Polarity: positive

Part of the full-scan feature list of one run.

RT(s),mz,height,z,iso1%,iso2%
375,845.248,4.1e0,-,-,-
376,102.093,8.1e0,-,-,-
376,691.200,6.1e0,-,-,-
376,179.067,3.0e0,-,-,-
377,316.162,1.6e1,-,-,-
377,806.334,9.1e0,-,-,-
378,154.994,2.1e1,-,-,-
378,100.509,1.3e1,-,-,-
379,895.257,1.1e1,-,-,-
380,431.130,1.7e1,-,-,-
380,102.013,8.1e0,-,-,-
380,182.987,1.4e1,-,-,-
380,535.144,8.1e0,-,-,-
381,475.133,3.2e1,-,-,-
381,102.018,7.5e0,-,-,-
381,478.152,4.3e1,-,-,-
382,982.855,6.1e0,-,-,-
383,255.219,1.7e1,-,-,-
384,548.286,8.6e0,-,-,-
384,699.302,4.1e0,-,-,-
385,139.989,1.5e1,-,-,-
385,100.510,1.8e1,-,-,-
386,169.976,1.7e1,-,-,-
386,493.140,8.1e0,-,-,-
386,124.955,4.5e0,-,-,-
387,111.520,1.3e1,-,-,-
388,154.997,2.7e1,-,-,-
388,729.195,2.1e1,-,-,-
388,113.020,7.3e0,-,-,-
388,126.955,4.1e0,-,-,-
388,140.999,1.0e1,-,-,-
389,112.962,1.3e1,-,-,-
389,241.885,1.3e1,-,-,-
390,142.968,6.1e0,-,-,-
390,145.929,1.3e1,-,-,-
391,114.971,1.9e1,-,-,-
391,149.952,8.1e0,-,-,-
391,699.182,1.1e1,-,-,-
393,111.986,2.0e1,-,-,-
393,112.520,6.1e0,-,-,-
